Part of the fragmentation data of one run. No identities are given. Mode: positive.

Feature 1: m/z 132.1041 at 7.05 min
69.0709;6, 86.0977;100, 88.0056;47, 89.0033;28, 97.0110;19, 98.0087;11, 115.9659;8

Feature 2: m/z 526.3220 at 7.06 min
55.0553;7, 57.0346;9, 57.0710;35, 60.0455;11, 67.0553;6, 69.0710;9, 71.0867;22, 81.0711;13, 83.0868;7, 85.1024;13, 88.0406;60, 95.0870;18, 98.9857;24, 106.0514;19, 109.1028;9, 149.0984;22, 155.0123;18, 197.0840;8, 337.2791;6, 341.3097;100, 354.3057;8, 421.2788;18

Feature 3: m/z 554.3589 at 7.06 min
55.0553;5, 67.0553;5, 69.0710;9, 81.0711;9, 95.0871;12, 109.1028;6, 123.0822;10, 126.0238;47, 151.0777;100, 175.1143;11, 177.0932;5, 189.1298;6, 191.1093;27, 205.1251;5, 404.2881;5, 411.3318;5, 416.2888;5, 429.3426;11

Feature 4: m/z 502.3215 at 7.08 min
57.0710;19, 67.0554;10, 71.0867;16, 81.0715;6, 85.1025;11, 95.0867;11, 95.9031;5, 109.1029;6, 135.1206;5, 155.0129;12, 313.2782;100, 351.2659;5, 438.6589;6, 449.2719;16

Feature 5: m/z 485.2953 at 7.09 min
57.0345;6, 57.0710;28, 67.0554;4, 69.0710;4, 71.0866;17, 81.0711;7, 83.0867;4, 85.1024;10, 95.0869;11, 98.9857;18, 109.1029;4, 155.0126;11, 313.2782;100, 449.2730;7

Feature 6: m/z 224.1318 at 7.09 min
56.9434;8, 58.0662;13, 60.0820;8, 72.9382;5, 79.0554;22, 91.0556;17, 93.0714;68, 95.0505;5, 97.9704;11, 105.0466;3, 113.9655;39, 119.0510;10, 121.0668;27, 131.9764;10, 141.9609;19, 155.9768;8, 159.9718;18, 165.0572;42, 177.9592;3, 200.9753;7, 224.1315;100

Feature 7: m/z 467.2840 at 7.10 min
55.0554;8, 57.0346;9, 57.0710;42, 67.0554;10, 69.0710;8, 71.0866;34, 81.0710;13, 83.0868;10, 84.0819;5, 85.1024;12, 95.0870;20, 98.9857;45, 109.1028;9, 119.0877;4, 155.0127;49, 313.2786;100, 449.2691;18

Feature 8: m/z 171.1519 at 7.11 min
55.0553;18, 72.0455;100, 83.0867;30, 89.0722;97, 171.1516;96

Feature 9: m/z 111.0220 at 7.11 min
70.0661;17, 79.0000;6, 87.0052;10, 88.0055;100, 93.0461;5, 97.0111;39

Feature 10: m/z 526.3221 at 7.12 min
55.0553;8, 57.0346;7, 57.0710;37, 60.0455;12, 67.0553;8, 69.0711;8, 71.0867;30, 81.0711;15, 83.0868;9, 85.1024;15, 88.0407;62, 95.0870;16, 98.9856;34, 106.0516;30, 109.1030;8, 149.0982;36, 155.0125;28, 173.0235;8, 197.0841;8, 341.3098;100, 354.3038;7, 421.2779;20

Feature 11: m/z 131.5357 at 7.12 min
69.0709;6, 86.0977;100, 88.0055;69, 97.0110;30, 115.9659;10, 116.9736;4

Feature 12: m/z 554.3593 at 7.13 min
67.0554;4, 69.0709;6, 81.0710;6, 95.0868;10, 108.0132;4, 123.0822;12, 126.0239;47, 151.0776;100, 175.1143;11, 177.0932;4, 189.1307;11, 191.1095;23, 205.1252;8, 404.2888;5, 411.3316;6, 416.2927;5, 429.3430;8

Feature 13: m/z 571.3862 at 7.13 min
65.0573;4, 69.0709;7, 93.0712;4, 95.0869;13, 123.0822;6, 126.0238;56, 151.0775;100, 161.0987;5, 175.1147;7, 189.1302;6, 191.1087;21, 205.1250;5, 377.6603;4, 416.2865;5, 429.3411;8, 536.3468;12, 554.3594;10

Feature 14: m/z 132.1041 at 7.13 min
69.0709;6, 86.0977;100, 88.0055;44, 89.0032;23, 97.0110;19, 98.0088;9, 115.9658;7, 117.9613;5

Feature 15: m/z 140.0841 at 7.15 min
57.9359;24, 58.0299;8, 58.0662;23, 69.0711;4, 70.0662;6, 83.0615;11, 98.0727;27, 99.0566;10, 116.9737;100, 122.0733;8, 140.0834;12

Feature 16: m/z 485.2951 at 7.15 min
57.0346;6, 57.0710;26, 67.0553;5, 69.0710;5, 71.0866;16, 81.0709;6, 83.0867;4, 85.1024;10, 95.0870;11, 98.9857;16, 109.1029;5, 155.0126;11, 313.2781;100, 449.2725;9

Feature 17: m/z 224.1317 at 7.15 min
56.9432;9, 58.0662;17, 60.0818;8, 72.9380;9, 77.0395;4, 79.0553;27, 91.0555;20, 93.0713;80, 95.0503;5, 97.9702;13, 113.9654;45, 119.0511;9, 121.0667;27, 131.9757;8, 141.9606;16, 155.9772;8, 159.9714;21, 165.0571;44, 177.9585;4, 200.9749;7, 224.1312;100

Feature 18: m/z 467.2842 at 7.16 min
55.0553;5, 57.0346;10, 57.0709;30, 67.0553;12, 69.0709;8, 71.0867;26, 81.0710;13, 83.0868;4, 85.1022;9, 95.0871;15, 98.9858;38, 109.1029;9, 137.0019;5, 155.0125;42, 181.2007;4, 313.2782;100, 371.1821;4, 404.6580;4, 413.3112;7, 449.2744;18

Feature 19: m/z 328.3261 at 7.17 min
52.0065;5, 55.0553;14, 56.0505;18, 57.0709;12, 67.0553;12, 69.0709;8, 81.0709;14, 82.0664;7, 95.0868;9, 97.1030;7, 169.0064;6, 274.8087;5, 280.3028;7, 292.3038;9, 310.3149;100, 310.3479;11

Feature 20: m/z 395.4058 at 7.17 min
58.0662;54, 81.0711;18, 84.0820;100, 123.1187;37, 256.2672;7, 322.3149;7, 378.3782;5, 395.4050;93

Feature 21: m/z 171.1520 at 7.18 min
55.0554;23, 72.0455;100, 83.0867;30, 89.0722;85, 171.1517;96

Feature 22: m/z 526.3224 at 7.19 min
57.0345;8, 57.0710;44, 60.0455;12, 67.0553;10, 69.0711;10, 71.0866;27, 81.0710;18, 83.0869;9, 85.1024;17, 88.0406;84, 95.0869;20, 97.1027;7, 98.9856;37, 106.0515;27, 109.1031;9, 123.1188;9, 149.0984;90, 155.0125;26, 197.0833;9, 341.3098;100, 421.2776;18, 427.3625;10

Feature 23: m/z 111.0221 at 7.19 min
70.0661;14, 78.9999;6, 88.0055;100, 97.0110;55

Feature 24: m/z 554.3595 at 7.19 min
69.0709;6, 81.0711;6, 95.0870;8, 108.0126;4, 123.0822;10, 126.0239;51, 151.0777;100, 161.0984;5, 175.1143;9, 177.0936;5, 189.1304;9, 191.1094;24, 205.1253;6, 404.2899;6, 411.3317;4, 416.2875;6, 429.3435;8, 536.3480;5

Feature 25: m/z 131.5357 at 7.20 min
69.0710;6, 86.0977;100, 88.0055;57, 97.0110;24, 115.9660;8

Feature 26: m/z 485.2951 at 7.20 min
57.0345;6, 57.0710;31, 69.0710;6, 71.0866;19, 81.0711;8, 83.0867;6, 85.1025;10, 95.0870;11, 98.9856;19, 109.1027;4, 155.0128;13, 313.2781;100, 449.2738;9

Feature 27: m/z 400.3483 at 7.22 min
60.0820;12, 85.0297;100, 133.0628;5, 341.2744;4, 400.3473;45

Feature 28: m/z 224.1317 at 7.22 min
56.9433;9, 58.0662;17, 60.0819;8, 72.9382;8, 79.0554;23, 91.0555;19, 93.0713;70, 95.0505;4, 97.9702;14, 103.0559;3, 105.0463;3, 113.9654;49, 119.0509;8, 121.0666;24, 131.9764;8, 141.9609;24, 155.9768;8, 159.9715;25, 165.0570;45, 177.9592;4, 200.9755;7, 224.1312;100

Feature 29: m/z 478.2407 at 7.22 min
56.0155;6, 95.0868;7, 97.1026;6, 165.0936;13, 435.1955;54, 478.2397;100

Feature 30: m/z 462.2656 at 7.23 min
55.0553;6, 57.0710;15, 67.0551;8, 71.0866;11, 95.0867;10, 109.1030;8, 120.9679;21, 149.0983;14, 176.9943;10, 195.0067;10, 299.2625;38, 338.8622;7, 401.2127;17, 419.2227;100, 444.7777;7, 462.2652;64

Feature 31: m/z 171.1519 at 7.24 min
55.0553;20, 72.0455;100, 83.0867;31, 89.0723;89, 100.1139;5, 171.1517;92

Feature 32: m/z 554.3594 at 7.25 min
57.0710;4, 69.0710;6, 81.0711;6, 83.0868;5, 95.0870;10, 109.1029;5, 123.0824;10, 126.0239;56, 151.0776;100, 161.0987;5, 175.1147;10, 189.1304;10, 191.1095;26, 205.1252;8, 404.2888;5, 411.3318;7, 416.2885;5, 429.3415;9, 536.3486;7, 554.3548;6

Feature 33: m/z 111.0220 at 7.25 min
70.0663;10, 79.0000;7, 88.0055;100, 97.0110;51

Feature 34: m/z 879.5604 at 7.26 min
57.0710;13, 62.0612;26, 69.0710;8, 71.0866;11, 81.0709;4, 85.1025;5, 95.0870;8, 118.9625;4, 268.2680;11, 299.2625;100, 422.2733;36, 440.2839;59, 443.4008;6

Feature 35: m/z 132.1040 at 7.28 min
69.0710;6, 86.0977;100, 88.0055;53, 89.0033;30, 97.0110;22, 98.0087;13, 115.9659;10, 117.9613;7

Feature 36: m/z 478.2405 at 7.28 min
55.0553;10, 57.0346;6, 64.8899;5, 67.0554;13, 69.0710;7, 75.9378;5, 76.9509;5, 81.0712;15, 95.0870;16, 109.1034;7, 165.0931;6, 265.7713;6, 273.0512;5, 274.9511;6, 337.2786;53, 402.6861;6, 405.2014;6, 417.1878;7, 435.1968;58, 478.2411;100

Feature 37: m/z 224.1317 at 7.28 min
53.0396;4, 56.9433;10, 58.0663;14, 60.0819;7, 72.9382;8, 77.0399;3, 79.0554;20, 91.0557;18, 93.0713;61, 95.0504;4, 97.9702;13, 113.9655;46, 119.0510;9, 121.0666;21, 131.9763;9, 141.9606;21, 155.9775;6, 159.9718;24, 165.0571;40, 177.9590;3, 200.9754;5, 224.1314;100

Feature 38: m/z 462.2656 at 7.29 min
57.0709;11, 63.9164;6, 67.0555;9, 76.9067;6, 107.9503;8, 119.0610;6, 120.9680;15, 127.0894;7, 146.0011;8, 149.0983;10, 299.2628;37, 401.2109;19, 419.2224;100, 462.2667;55

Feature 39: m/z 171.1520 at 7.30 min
55.0553;18, 72.0455;100, 83.0868;25, 89.0723;76, 171.1517;95

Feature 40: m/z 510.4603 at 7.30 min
55.0553;5, 67.0552;12, 69.0711;4, 81.0712;14, 93.0714;7, 95.0868;13, 98.9857;10, 121.1034;6, 123.1181;5, 149.0984;92, 151.0775;18, 159.1192;5, 174.8219;6, 175.1140;14, 189.1302;100, 191.1100;16, 252.2439;5, 253.0976;5, 339.2936;14, 411.3676;30, 429.3398;10

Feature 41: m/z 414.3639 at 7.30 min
60.0819;10, 85.0297;100, 414.3638;52

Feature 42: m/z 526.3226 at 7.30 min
55.0554;7, 57.0346;6, 57.0710;37, 60.0454;12, 67.0553;10, 69.0710;10, 71.0866;27, 81.0710;14, 85.1023;15, 88.0406;82, 93.0713;7, 95.0869;19, 98.9856;38, 106.0515;33, 109.1029;9, 149.0985;35, 155.0124;30, 173.0235;6, 337.2791;5, 341.3099;100, 354.3051;9, 421.2757;21

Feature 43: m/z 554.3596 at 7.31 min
55.0553;4, 67.0552;6, 69.0710;7, 81.0711;5, 83.0868;5, 95.0869;11, 123.0824;10, 126.0240;47, 135.0824;5, 151.0777;100, 175.1141;8, 189.1304;9, 191.1099;22, 205.1260;4, 411.3318;5, 416.2886;5, 429.3442;5

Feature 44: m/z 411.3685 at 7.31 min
55.0553;4, 83.0868;6, 93.0712;5, 95.0871;5, 121.1030;5, 149.0984;100, 174.1063;11, 175.1148;19, 189.1302;72, 203.1470;13, 411.3698;11

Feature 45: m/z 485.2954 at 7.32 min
57.0346;8, 57.0710;24, 67.0553;5, 69.0710;6, 71.0866;19, 81.0710;6, 83.0868;4, 85.1024;9, 95.0869;11, 98.9855;16, 155.0128;10, 313.2782;100, 449.2689;9

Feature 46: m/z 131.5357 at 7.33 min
69.0710;6, 86.0977;100, 88.0056;65, 97.0110;30, 115.9660;9

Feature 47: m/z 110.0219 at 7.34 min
77.9999;21, 87.0054;100, 96.0107;7

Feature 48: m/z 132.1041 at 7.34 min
69.0709;6, 86.0977;100, 88.0056;44, 89.0033;24, 97.0110;19, 98.0087;10, 115.9657;8, 117.9613;5

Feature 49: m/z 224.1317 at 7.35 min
56.9433;13, 58.0662;16, 60.0820;8, 72.9382;12, 79.0554;23, 90.9490;3, 91.0556;19, 93.0713;72, 95.0503;5, 97.9703;19, 105.0465;5, 113.9654;59, 119.0511;10, 121.0667;21, 131.9763;13, 141.9608;23, 155.9778;7, 159.9715;23, 165.0571;40, 177.9588;3, 200.9760;7, 224.1314;100

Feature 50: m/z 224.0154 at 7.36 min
56.9434;17, 58.0663;22, 60.0818;11, 72.9382;12, 77.0397;6, 79.0555;32, 91.0557;25, 93.0713;100, 95.0504;5, 97.9702;21, 105.0464;6, 113.9655;82, 119.0510;13, 121.0667;36, 131.9761;15, 141.9608;44, 155.9772;13, 156.9854;6, 159.9716;49, 165.0572;55, 177.9594;5, 200.9755;9

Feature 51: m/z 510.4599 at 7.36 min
69.0710;4, 83.0868;5, 98.9857;5, 109.1029;5, 149.0984;75, 175.1144;10, 189.1303;100, 203.1465;11, 411.3671;31, 429.3798;8

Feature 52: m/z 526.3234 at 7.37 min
55.0553;6, 57.0346;11, 57.0710;42, 60.0456;11, 67.0554;13, 69.0710;7, 71.0865;24, 81.0711;18, 83.0868;7, 85.1024;15, 88.0407;71, 95.0869;17, 97.1027;9, 98.9857;36, 106.0515;34, 109.1027;7, 149.0984;13, 155.0127;26, 173.0231;8, 341.3096;100, 354.3065;9, 421.2767;27

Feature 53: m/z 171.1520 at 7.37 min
55.0553;26, 72.0455;100, 83.0868;25, 89.0722;83, 171.1518;94

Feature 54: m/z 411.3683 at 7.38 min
69.0711;8, 81.0711;8, 83.0868;7, 84.0820;7, 121.1035;5, 149.0984;98, 174.1066;12, 175.1143;22, 189.1303;100, 203.1465;13, 411.3683;19

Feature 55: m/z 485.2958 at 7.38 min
57.0346;6, 57.0710;28, 69.0710;7, 71.0867;26, 81.0711;9, 83.0868;6, 85.1025;13, 95.0869;11, 98.9857;18, 151.0780;5, 155.0127;8, 299.2615;4, 313.2782;100, 449.2708;5

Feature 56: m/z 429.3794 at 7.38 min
69.0709;5, 81.0710;7, 93.0712;4, 95.0869;5, 121.1029;8, 123.1189;4, 149.0984;100, 174.1066;8, 175.1145;13, 189.1302;69, 203.1461;13, 411.3691;5

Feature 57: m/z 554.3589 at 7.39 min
69.0710;6, 81.0713;5, 83.0869;7, 95.0869;13, 97.1027;5, 109.1025;6, 123.0825;10, 126.0238;52, 135.0826;4, 151.0777;100, 175.1147;5, 177.0939;5, 189.1299;10, 191.1094;25, 205.1252;8, 206.0836;4, 404.2872;7, 411.3281;5, 416.2912;4, 429.3419;8, 439.3492;5, 506.3249;5

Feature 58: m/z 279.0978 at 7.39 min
57.0710;3, 64.0917;2, 67.0553;14, 81.0712;15, 95.0870;15, 109.1029;4, 121.1027;2, 123.1191;3, 149.0256;33, 173.0539;6, 178.1033;3, 201.0493;35, 219.0602;44, 279.0974;100

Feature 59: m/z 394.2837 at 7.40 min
55.0554;13, 57.0710;6, 67.0553;21, 69.0709;32, 76.0227;8, 79.0556;12, 81.0711;100, 83.0868;8, 91.0558;6, 93.0712;32, 95.0870;65, 97.1026;9, 107.0872;25, 109.1029;38, 119.0874;6, 121.1031;31, 122.0289;44, 123.1187;20, 135.1188;16, 137.1343;10, 149.1347;23, 217.1985;8

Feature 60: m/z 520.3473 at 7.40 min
60.0819;15, 71.0740;5, 86.0977;46, 104.1085;100, 125.0018;24, 184.0761;80, 502.3363;7, 520.3480;27

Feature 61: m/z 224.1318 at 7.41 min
56.9433;12, 58.0663;16, 60.0818;6, 72.9383;11, 79.0554;22, 90.9490;3, 91.0556;17, 93.0713;70, 95.0505;4, 97.9703;14, 105.0463;5, 113.9655;58, 114.9498;4, 119.0508;10, 121.0667;19, 131.9761;11, 141.9607;30, 155.9770;10, 159.9716;41, 165.0572;36, 200.9758;8, 224.1314;100

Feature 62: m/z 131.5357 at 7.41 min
69.0709;6, 86.0977;100, 88.0056;68, 97.0110;33, 115.9660;10

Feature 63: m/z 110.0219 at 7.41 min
77.9999;27, 87.0053;100

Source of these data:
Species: Mus musculus
Instrument: Q Exactive
Study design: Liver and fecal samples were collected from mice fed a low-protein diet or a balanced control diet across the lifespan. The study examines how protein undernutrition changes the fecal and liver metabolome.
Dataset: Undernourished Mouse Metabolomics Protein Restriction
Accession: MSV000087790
